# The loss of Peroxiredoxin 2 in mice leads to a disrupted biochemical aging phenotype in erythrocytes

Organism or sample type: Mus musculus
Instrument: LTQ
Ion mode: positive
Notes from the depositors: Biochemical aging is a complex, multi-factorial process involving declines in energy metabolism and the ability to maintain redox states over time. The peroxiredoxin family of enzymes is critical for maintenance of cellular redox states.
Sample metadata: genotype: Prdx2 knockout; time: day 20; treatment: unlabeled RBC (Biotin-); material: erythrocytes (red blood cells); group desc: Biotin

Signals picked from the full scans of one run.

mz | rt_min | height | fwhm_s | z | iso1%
201.2 | 0.71 | 6.9e4 | 4 | - | -
181.1 | 0.72 | 8.8e4 | 9 | - | -
146.1 | 0.72 | 9.4e5 | 2 | - | -
132.1 | 0.74 | 4.5e5 | 2 | - | -
138.1 | 0.74 | 7.1e4 | 2 | - | -
116.1 | 0.76 | 7.8e5 | 2 | - | -
162.1 | 0.76 | 7.1e4 | 2 | - | -
230.1 | 0.79 | 1.1e6 | 2 | 1 | 11
144.1 | 0.79 | 3.2e5 | 2 | 1 | 11
457.1 | 0.79 | 1.9e5 | 3 | 1 | 29
459.1 | 0.80 | 1.2e5 | 2 | 1 | 27
430.9 | 0.84 | 8.5e4 | 3 | 1 | 16
278.1 | 0.89 | 7.2e4 | 2 | - | -
160.1 | 0.90 | 6.7e5 | 2 | 1 | 9
219.1 | 1.00 | 9.0e4 | 2 | 1 | 14
118.1 | 1.01 | 1.6e5 | 4 | - | -
130.1 | 1.03 | 9.8e4 | 2 | - | -
204.1 | 1.06 | 4.2e6 | 2 | 1 | 11
428.0 | 1.06 | 9.5e4 | 10 | 1 | 18
170.0 | 1.09 | 9.4e6 | 2 | 1 | 8
338.8 | 1.09 | 2.6e5 | 2 | 1 | 16
158.2 | 1.10 | 3.1e5 | 2 | 1 | 13
348.1 | 1.10 | 2.1e6 | 2 | 1 | 13
694.8 | 1.10 | 1.9e5 | 2 | 1 | 24
226.1 | 1.10 | 6.8e4 | 2 | 1 | 25
153.1 | 1.13 | 3.1e7 | 2 | 1 | 6
304.7 | 1.13 | 8.6e5 | 2 | 1 | 12
338.1 | 1.13 | 3.8e5 | 2 | - | -
304.0 | 1.13 | 1.7e5 | 1 | - | -
303.4 | 1.13 | 7.5e4 | 2 | - | -
150.1 | 1.14 | 5.2e5 | 2 | - | -
151.1 | 1.14 | 1.3e5 | 3 | - | -
308.1 | 1.16 | 1.6e7 | 1 | 1 | 12
614.8 | 1.16 | 1.2e6 | 1 | 1 | 27
921.6 | 1.16 | 3.5e5 | 1 | - | -
614.1 | 1.16 | 1.1e5 | 2 | - | -
123.1 | 1.17 | 3.5e6 | 1 | 1 | 8
311.1 | 1.17 | 8.0e4 | 3 | 1 | 24
137.1 | 1.18 | 3.2e5 | 2 | 1 | 9
664.0 | 1.24 | 8.0e5 | 2 | 1 | 27
262.2 | 1.26 | 2.0e5 | 2 | 1 | 12
383.1 | 1.26 | 9.5e4 | 2 | 1 | 21
210.0 | 1.26 | 9.5e4 | 4 | 1 | 17
202.1 | 1.26 | 1.3e5 | 2 | 1 | 20
344.1 | 1.27 | 1.5e5 | 2 | 1 | 18
124.1 | 1.30 | 1.5e6 | 2 | 1 | 5
129.1 | 1.30 | 6.8e4 | 3 | - | -
107.1 | 1.31 | 6.6e5 | 3 | 1 | 5
138.9 | 1.31 | 4.0e5 | 3 | 1 | 6
130.1 | 1.31 | 1.9e5 | 2 | 1 | 15
146.9 | 1.31 | 1.3e5 | 3 | 1 | 18
198.0 | 1.33 | 7.6e4 | 2 | - | -
186.1 | 1.35 | 9.3e6 | 1 | 1 | 9
613.1 | 1.35 | 5.7e6 | 2 | 1 | 29
919.8 | 1.35 | 1.7e5 | 2 | - | -
370.9 | 1.35 | 1.2e5 | 1 | 1 | 20
307.2 | 1.35 | 1.4e7 | 2 | 1 | 13
428.9 | 1.35 | 1.2e5 | 1 | - | -
327.9 | 1.35 | 1.2e5 | 3 | 1 | 13
182.2 | 1.36 | 1.4e5 | 2 | - | -
218.1 | 1.42 | 5.7e5 | 2 | 1 | 11
322.1 | 1.44 | 7.6e4 | 3 | - | -
132.1 | 1.46 | 3.0e5 | 2 | - | -
138.1 | 1.50 | 1.2e5 | 2 | - | -
135.1 | 1.50 | 3.8e7 | 2 | 1 | 8
268.1 | 1.50 | 2.3e5 | 2 | - | -
268.9 | 1.51 | 1.1e6 | 2 | 1 | 17
528.9 | 1.51 | 1.0e5 | 2 | 1 | 35
132.2 | 1.52 | 6.5e5 | 2 | 1 | 13
262.2 | 1.53 | 6.8e4 | 2 | 1 | 18
126.1 | 1.54 | 1.7e5 | 2 | 1 | 13
152.1 | 1.63 | 1.2e5 | 7 | - | -
186.0 | 1.63 | 6.9e4 | 20 | - | -
168.1 | 1.67 | 1.1e5 | 12 | - | -
100.1 | 1.67 | 8.9e4 | 2 | - | -
232.1 | 1.84 | 7.9e4 | 2 | - | -
174.1 | 1.86 | 2.2e7 | 2 | 1 | 9
347.0 | 1.86 | 7.5e5 | 2 | 1 | 21
346.2 | 1.86 | 1.4e5 | 2 | - | -
172.3 | 1.86 | 1.1e5 | 2 | - | -
247.1 | 1.87 | 9.3e4 | 2 | 1 | 13
166.1 | 1.88 | 3.9e5 | 2 | 1 | 18
100.1 | 1.90 | 3.2e5 | 2 | 1 | 9
195.1 | 1.93 | 7.3e4 | 28 | - | -
195.9 | 1.95 | 1.1e5 | 66 | - | -
436.1 | 1.96 | 9.9e4 | 3 | 1 | 18
212.0 | 1.99 | 1.6e5 | 9 | - | -
220.1 | 2.04 | 1.7e5 | 2 | 1 | 12
210.1 | 2.22 | 1.5e7 | 2 | 1 | 13
419.0 | 2.22 | 1.2e6 | 2 | 1 | 25
418.2 | 2.22 | 2.2e5 | 2 | - | -
298.1 | 2.24 | 1.7e5 | 2 | 1 | 20
205.1 | 2.24 | 1.0e5 | 2 | - | -
316.2 | 2.26 | 1.4e5 | 2 | 1 | 16
256.0 | 2.26 | 7.5e4 | 4 | 1 | 17
130.2 | 2.30 | 1.1e6 | 8 | 1 | 11
240.0 | 2.31 | 8.6e4 | 5 | 1 | 17
445.1 | 2.39 | 8.3e4 | 2 | 1 | 26
468.0 | 2.45 | 1.1e5 | 2 | 1 | 23
445.1 | 2.45 | 8.9e4 | 2 | 1 | 27
114.1 | 2.48 | 6.8e5 | 2 | 1 | 8
197.0 | 2.58 | 1.6e5 | 2 | - | -
198.0 | 2.58 | 6.7e4 | 7 | - | -
261.1 | 2.59 | 1.0e5 | 2 | 1 | 15
169.1 | 2.60 | 4.0e5 | 2 | - | -
168.2 | 2.60 | 1.0e5 | 2 | - | -
170.1 | 2.60 | 9.0e4 | 2 | - | -
191.1 | 2.60 | 8.9e4 | 2 | - | -
201.9 | 2.62 | 2.9e6 | 2 | 1 | 9
368.0 | 2.62 | 5.6e5 | 3 | - | -
207.1 | 2.62 | 5.3e5 | 2 | 1 | 13
385.5 | 2.62 | 5.0e5 | 1 | 1 | 14
390.9 | 2.62 | 4.3e5 | 2 | 1 | 21
622.9 | 2.62 | 8.9e4 | 3 | 1 | 30
384.2 | 2.62 | 7.2e4 | 3 | - | -
185.1 | 2.63 | 1.0e7 | 2 | 1 | 10
368.8 | 2.63 | 2.6e6 | 2 | 1 | 18
201.2 | 2.63 | 4.0e5 | 3 | - | -
476.0 | 2.63 | 1.4e5 | 2 | 1 | 7
390.2 | 2.63 | 1.3e5 | 3 | - | -
606.0 | 2.63 | 7.5e4 | 2 | 1 | 50
582.3 | 2.63 | 1.8e5 | 2 | 1 | 29
474.9 | 2.63 | 1.2e5 | 2 | - | -
291.8 | 2.64 | 1.1e5 | 2 | 1 | 14
344.1 | 2.68 | 8.6e4 | 2 | - | -
124.1 | 2.72 | 8.2e4 | 6 | - | -
200.1 | 2.74 | 5.1e7 | 2 | 1 | 11
202.0 | 2.74 | 1.5e7 | 2 | 1 | 10
398.7 | 2.74 | 1.1e6 | 2 | 1 | 33
593.7 | 2.74 | 1.8e5 | 2 | - | -
398.0 | 2.74 | 1.8e5 | 3 | - | -
401.8 | 2.74 | 1.8e5 | 2 | - | -
402.7 | 2.74 | 1.2e5 | 2 | 1 | 16
430.2 | 2.79 | 8.1e4 | 2 | 1 | 26
186.1 | 2.80 | 7.1e4 | 25 | - | -
388.2 | 2.85 | 9.2e4 | 2 | 1 | 19
656.5 | 2.90 | 1.4e5 | 3 | - | -
244.0 | 2.96 | 9.8e6 | 2 | 1 | 10
246.0 | 2.96 | 9.2e6 | 2 | 1 | 10
488.6 | 2.96 | 2.4e5 | 2 | 1 | 30
486.5 | 2.96 | 1.2e5 | 2 | 1 | 28
490.6 | 2.96 | 8.3e4 | 2 | - | -
639.4 | 2.96 | 7.3e4 | 2 | - | -
260.2 | 2.96 | 7.5e4 | 1 | 1 | 18
214.1 | 2.98 | 8.3e4 | 2 | - | -
195.9 | 2.99 | 1.7e5 | 6 | - | -
197.1 | 2.99 | 1.3e5 | 2 | - | -
432.2 | 2.99 | 8.4e4 | 2 | 1 | 20
182.2 | 3.09 | 9.0e4 | 3 | - | -
299.1 | 3.10 | 8.8e5 | 2 | 1 | 19
476.2 | 3.11 | 6.9e4 | 2 | 1 | 26
234.0 | 3.18 | 1.3e7 | 2 | 1 | 11
217.1 | 3.18 | 4.6e6 | 2 | 1 | 11
454.9 | 3.18 | 1.0e6 | 2 | 1 | 24
449.5 | 3.18 | 8.8e5 | 2 | 1 | 10
239.1 | 3.18 | 6.0e5 | 2 | 1 | 11
275.9 | 3.18 | 8.9e4 | 2 | - | -
348.1 | 3.18 | 7.5e4 | 2 | 1 | 18
448.2 | 3.18 | 8.9e4 | 2 | - | -
442.0 | 3.24 | 1.0e5 | 2 | 1 | 41
327.0 | 3.25 | 3.3e5 | 2 | 1 | 18
124.1 | 3.36 | 8.6e4 | 21 | - | -
151.1 | 3.40 | 1.6e6 | 2 | 1 | 19
173.0 | 3.40 | 1.1e5 | 17 | - | -
150.2 | 3.41 | 1.7e5 | 3 | - | -
204.1 | 3.55 | 5.5e5 | 2 | 1 | 17
446.9 | 3.55 | 6.8e4 | 3 | - | -
181.1 | 3.55 | 6.5e6 | 2 | - | -
199.0 | 3.55 | 5.0e6 | 2 | 1 | 14
182.2 | 3.55 | 1.8e6 | 2 | 1 | 16
203.1 | 3.55 | 1.7e6 | 2 | - | -
382.8 | 3.55 | 2.0e5 | 2 | 1 | 38
378.6 | 3.55 | 1.9e5 | 2 | 1 | 34
360.8 | 3.55 | 1.5e5 | 2 | - | -
361.8 | 3.55 | 1.1e5 | 2 | 1 | 21
423.1 | 3.55 | 8.6e4 | 2 | - | -
580.1 | 3.55 | 8.5e4 | 2 | - | -
197.9 | 3.56 | 1.8e7 | 2 | - | -
180.3 | 3.56 | 9.0e5 | 2 | - | -
135.2 | 3.56 | 6.4e5 | 4 | - | -
136.2 | 3.56 | 1.7e5 | 4 | 1 | 18
179.2 | 3.56 | 9.6e4 | 3 | - | -
240.0 | 3.56 | 8.7e4 | 2 | - | -
314.8 | 3.56 | 7.4e4 | 2 | 1 | 34
377.8 | 3.56 | 3.1e5 | 2 | - | -
445.9 | 3.56 | 1.2e5 | 3 | - | -
579.1 | 3.56 | 1.2e5 | 2 | - | -
202.1 | 3.57 | 1.7e5 | 3 | - | -
417.3 | 3.57 | 8.3e4 | 4 | - | -
444.9 | 3.57 | 7.6e4 | 3 | - | -
322.1 | 3.61 | 1.1e5 | 2 | - | -
124.1 | 3.63 | 7.6e4 | 38 | - | -
190.0 | 3.64 | 9.6e4 | 3 | - | -
197.1 | 3.75 | 9.9e4 | 27 | - | -
315.9 | 3.77 | 1.2e5 | 2 | 1 | 20
173.0 | 3.78 | 1.5e5 | 67 | - | -
150.1 | 3.79 | 9.2e4 | 38 | - | -
254.0 | 3.82 | 1.5e5 | 2 | 1 | 21
854.6 | 3.88 | 5.1e5 | 2 | 1 | 36
361.1 | 3.91 | 2.0e5 | 2 | 1 | 23
206.1 | 3.92 | 1.2e5 | 2 | - | -
288.2 | 3.93 | 2.0e6 | 2 | 1 | 15
186.1 | 3.97 | 9.5e4 | 36 | - | -
169.1 | 3.98 | 8.6e4 | 70 | - | -
342.1 | 4.16 | 1.9e5 | 3 | 1 | 23
195.9 | 4.17 | 1.6e5 | 40 | - | -
254.0 | 4.17 | 8.7e4 | 2 | - | -
212.0 | 4.18 | 1.9e6 | 2 | 1 | 23
195.1 | 4.18 | 3.7e5 | 2 | - | -
217.1 | 4.18 | 1.4e5 | 2 | - | -
194.3 | 4.19 | 8.7e4 | 2 | - | -
278.2 | 4.21 | 1.3e7 | 2 | 1 | 20
591.0 | 4.21 | 9.7e4 | 2 | 1 | 48
450.2 | 4.23 | 1.0e6 | 2 | 1 | 22
455.2 | 4.23 | 6.9e5 | 2 | 1 | 21
433.2 | 4.23 | 6.7e4 | 2 | 1 | 25
666.2 | 4.27 | 1.4e5 | 2 | 1 | 35
149.0 | 4.40 | 7.5e4 | 70 | - | -
426.1 | 4.45 | 6.9e4 | 2 | 1 | 31
470.1 | 4.52 | 2.3e6 | 2 | 1 | 25
475.2 | 4.52 | 7.5e5 | 2 | 1 | 26
453.2 | 4.52 | 1.4e5 | 2 | 1 | 37
394.3 | 4.53 | 2.3e5 | 2 | - | -
226.1 | 4.57 | 9.5e5 | 2 | - | -
227.0 | 4.57 | 2.9e5 | 2 | 1 | 21
209.1 | 4.57 | 1.8e5 | 2 | - | -
231.1 | 4.57 | 9.5e4 | 2 | - | -
268.0 | 4.58 | 9.3e4 | 2 | - | -
490.0 | 4.59 | 8.3e5 | 2 | 1 | 26
316.3 | 4.59 | 2.3e5 | 2 | 1 | 24
495.2 | 4.59 | 1.2e5 | 2 | 1 | 23
514.1 | 4.60 | 4.7e5 | 2 | 1 | 25
426.1 | 4.62 | 9.1e4 | 2 | 1 | 24
331.0 | 4.62 | 8.9e4 | 2 | - | -
331.9 | 4.62 | 7.7e4 | 2 | - | -
615.2 | 4.65 | 8.0e4 | 2 | - | -
223.0 | 4.68 | 6.8e5 | 2 | 1 | 14
281.9 | 4.68 | 8.2e4 | 3 | 1 | 28
245.1 | 4.68 | 7.0e4 | 2 | - | -
856.2 | 4.69 | 1.5e5 | 6 | - | -
927.5 | 4.70 | 1.2e5 | 5 | - | -
795.1 | 4.70 | 1.1e5 | 6 | - | -
863.0 | 4.71 | 8.5e4 | 5 | 1 | 66
567.7 | 4.71 | 7.1e4 | 2 | - | -
956.4 | 4.71 | 1.3e5 | 6 | - | -
854.3 | 4.71 | 7.5e4 | 3 | - | -
576.3 | 4.71 | 6.9e4 | 2 | - | -
834.4 | 4.72 | 1.2e5 | 8 | 1 | 33
844.2 | 4.72 | 1.1e5 | 3 | - | -
677.9 | 4.72 | 1.1e5 | 3 | - | -
857.6 | 4.72 | 8.4e4 | 6 | - | -
440.1 | 4.72 | 8.0e4 | 2 | 1 | 30
695.9 | 4.72 | 7.6e4 | 2 | - | -
682.0 | 4.72 | 7.2e4 | 5 | - | -
909.2 | 4.72 | 7.2e4 | 3 | - | -
716.3 | 4.72 | 6.9e4 | 4 | 1 | 52
882.3 | 4.73 | 6.1e5 | 5 | - | -
714.4 | 4.73 | 1.8e5 | 3 | - | -
806.0 | 4.73 | 8.1e4 | 7 | - | -
864.9 | 4.73 | 7.6e4 | 5 | 1 | 47
585.4 | 4.73 | 7.4e4 | 2 | - | -
937.3 | 4.73 | 5.6e5 | 5 | - | -
750.1 | 4.73 | 3.8e5 | 4 | 1 | 24
789.5 | 4.73 | 3.6e5 | 4 | - | -
765.3 | 4.73 | 1.4e5 | 3 | 1 | 39
594.2 | 4.73 | 1.1e5 | 2 | 1 | 60
842.2 | 4.73 | 6.8e4 | 8 | - | -
833.4 | 4.74 | 5.1e5 | 6 | - | -
999.7 | 4.74 | 3.6e5 | 5 | - | -
603.0 | 4.74 | 1.4e5 | 2 | 1 | 48
484.2 | 4.74 | 1.1e5 | 2 | 1 | 16
907.3 | 4.74 | 1.0e5 | 4 | - | -
844.9 | 4.74 | 9.1e4 | 13 | - | -
738.2 | 4.74 | 8.4e4 | 2 | 1 | 60
611.8 | 4.75 | 1.6e5 | 2 | 1 | 59
850.2 | 4.75 | 1.1e5 | 6 | - | -
760.1 | 4.75 | 8.7e4 | 2 | 1 | 69
939.7 | 4.75 | 8.3e4 | 6 | - | -
909.7 | 4.75 | 8.2e4 | 4 | - | -
945.3 | 4.75 | 7.0e4 | 2 | 1 | 81
620.6 | 4.75 | 2.6e5 | 2 | 1 | 33
720.2 | 4.75 | 1.4e5 | 4 | - | -
770.9 | 4.75 | 1.0e5 | 4 | - | -
790.4 | 4.75 | 8.2e4 | 4 | - | -
756.1 | 4.75 | 8.0e4 | 3 | - | -
629.4 | 4.76 | 3.1e5 | 2 | 1 | 37
959.8 | 4.76 | 2.8e5 | 6 | 1 | 20
782.2 | 4.76 | 1.4e5 | 2 | 1 | 52
771.3 | 4.76 | 1.1e5 | 3 | - | -
939.0 | 4.76 | 8.1e4 | 6 | - | -
638.2 | 4.77 | 2.5e5 | 2 | 1 | 44
793.2 | 4.77 | 1.5e5 | 4 | - | -
897.6 | 4.77 | 1.4e5 | 5 | 1 | 54
989.2 | 4.77 | 9.8e4 | 6 | - | -
906.9 | 4.77 | 9.7e4 | 5 | - | -
777.8 | 4.77 | 8.5e4 | 3 | 1 | 50
957.4 | 4.77 | 8.0e4 | 4 | 1 | 67
528.3 | 4.77 | 7.5e4 | 2 | - | -
634.9 | 4.77 | 6.8e4 | 2 | - | -
647.1 | 4.77 | 3.3e5 | 2 | 1 | 31
768.1 | 4.77 | 1.8e5 | 11 | - | -
804.3 | 4.77 | 1.4e5 | 2 | 1 | 74
652.3 | 4.77 | 1.4e5 | 4 | - | -
640.1 | 4.77 | 1.1e5 | 2 | - | -
793.7 | 4.77 | 1.0e5 | 5 | - | -
649.0 | 4.77 | 9.9e4 | 2 | - | -
643.6 | 4.77 | 9.2e4 | 2 | 1 | 44
795.5 | 4.77 | 7.1e4 | 2 | - | -
888.4 | 4.77 | 6.9e4 | 5 | - | -
655.9 | 4.78 | 4.1e5 | 2 | - | -
549.7 | 4.78 | 1.7e5 | 2 | 1 | 44
188.1 | 4.78 | 1.0e5 | 2 | - | -
815.2 | 4.78 | 9.9e4 | 3 | - | -
816.5 | 4.78 | 9.6e4 | 2 | - | -
171.2 | 4.78 | 8.9e4 | 3 | - | -
664.7 | 4.79 | 5.8e5 | 2 | 1 | 26
673.4 | 4.79 | 3.4e5 | 2 | 1 | 56
557.0 | 4.79 | 3.3e5 | 2 | - | -
564.2 | 4.79 | 2.9e5 | 2 | 1 | 51
837.3 | 4.79 | 2.1e5 | 2 | - | -
826.2 | 4.79 | 1.7e5 | 2 | - | -
661.3 | 4.79 | 1.6e5 | 2 | 1 | 20
996.1 | 4.79 | 1.3e5 | 4 | - | -
670.0 | 4.79 | 1.2e5 | 2 | - | -
772.3 | 4.79 | 1.0e5 | 3 | - | -
158.2 | 4.79 | 9.2e4 | 2 | - | -
827.5 | 4.79 | 7.6e4 | 2 | - | -
682.3 | 4.79 | 4.3e5 | 2 | - | -
572.5 | 4.79 | 1.7e5 | 2 | 1 | 50
848.3 | 4.79 | 1.5e5 | 2 | - | -
850.1 | 4.79 | 1.4e5 | 3 | - | -
850.9 | 4.79 | 1.4e5 | 1 | - | -
841.3 | 4.79 | 1.2e5 | 2 | - | -
678.7 | 4.79 | 1.1e5 | 2 | - | -
670.8 | 4.79 | 9.6e4 | 2 | - | -
835.5 | 4.79 | 8.0e4 | 5 | - | -
579.1 | 4.80 | 3.5e5 | 2 | - | -
822.9 | 4.80 | 3.1e5 | 10 | 1 | 42
571.7 | 4.80 | 2.7e5 | 2 | - | -
684.2 | 4.80 | 1.8e5 | 1 | 1 | 38
838.7 | 4.80 | 1.4e5 | 4 | 1 | 42
844.4 | 4.80 | 1.2e5 | 2 | - | -
244.1 | 4.80 | 1.1e5 | 2 | - | -
680.8 | 4.80 | 1.1e5 | 2 | - | -
909.5 | 4.80 | 9.2e4 | 2 | - | -
679.6 | 4.80 | 8.2e4 | 2 | - | -
781.8 | 4.80 | 7.9e4 | 4 | 1 | 36
846.3 | 4.80 | 7.7e4 | 4 | - | -
860.5 | 4.80 | 7.5e4 | 2 | - | -
919.6 | 4.81 | 3.6e5 | 4 | 1 | 49
699.9 | 4.81 | 3.2e5 | 2 | - | -
691.1 | 4.81 | 3.2e5 | 2 | 1 | 70
700.8 | 4.81 | 3.1e5 | 2 | 1 | 42
586.3 | 4.81 | 2.7e5 | 2 | - | -
885.7 | 4.81 | 1.9e5 | 2 | - | -
696.3 | 4.81 | 1.8e5 | 2 | - | -
587.2 | 4.81 | 1.7e5 | 1 | - | -
256.0 | 4.81 | 1.5e5 | 3 | 1 | 23
687.7 | 4.81 | 1.4e5 | 2 | 1 | 42
859.0 | 4.81 | 1.1e5 | 2 | - | -
686.1 | 4.81 | 9.9e4 | 2 | - | -
960.8 | 4.81 | 9.3e4 | 3 | - | -
861.3 | 4.81 | 8.7e4 | 2 | - | -
698.4 | 4.81 | 7.3e4 | 3 | - | -
616.3 | 4.81 | 6.8e5 | 2 | 1 | 37
717.5 | 4.81 | 4.1e5 | 2 | 1 | 45
593.7 | 4.81 | 3.5e5 | 2 | - | -
594.7 | 4.81 | 3.4e5 | 2 | - | -
708.6 | 4.81 | 3.2e5 | 2 | 1 | 56
977.0 | 4.81 | 2.5e5 | 7 | 1 | 60
883.4 | 4.81 | 1.5e5 | 3 | 1 | 67
938.1 | 4.81 | 1.3e5 | 4 | - | -
890.0 | 4.81 | 1.0e5 | 7 | 1 | 87
902.9 | 4.81 | 1.0e5 | 4 | - | -
728.7 | 4.81 | 7.2e4 | 3 | - | -
608.3 | 4.82 | 6.7e5 | 2 | 1 | 25
600.9 | 4.82 | 4.7e5 | 2 | 1 | 45
735.4 | 4.82 | 4.5e5 | 2 | - | -
726.2 | 4.82 | 3.2e5 | 2 | - | -
714.3 | 4.82 | 2.4e5 | 3 | - | -
868.6 | 4.82 | 1.8e5 | 6 | 1 | 78
903.4 | 4.82 | 1.6e5 | 2 | 1 | 81
605.5 | 4.82 | 1.6e5 | 2 | 1 | 19
892.0 | 4.82 | 1.4e5 | 2 | - | -
927.5 | 4.82 | 1.4e5 | 3 | 1 | 50
598.3 | 4.82 | 1.2e5 | 2 | - | -
448.0 | 4.82 | 1.0e5 | 2 | 1 | 31
590.8 | 4.82 | 8.5e4 | 2 | - | -
971.9 | 4.82 | 8.5e4 | 3 | - | -
727.7 | 4.82 | 8.1e4 | 2 | - | -
614.2 | 4.82 | 7.2e4 | 3 | - | -
623.0 | 4.83 | 5.4e5 | 1 | - | -
615.6 | 4.83 | 4.9e5 | 1 | - | -
744.0 | 4.83 | 4.5e5 | 2 | 1 | 30
936.1 | 4.83 | 1.9e5 | 2 | - | -
609.8 | 4.83 | 1.9e5 | 2 | - | -
728.3 | 4.83 | 1.3e5 | 2 | - | -
914.3 | 4.83 | 1.2e5 | 2 | 1 | 80
731.3 | 4.83 | 1.1e5 | 4 | - | -
740.4 | 4.83 | 1.1e5 | 3 | - | -
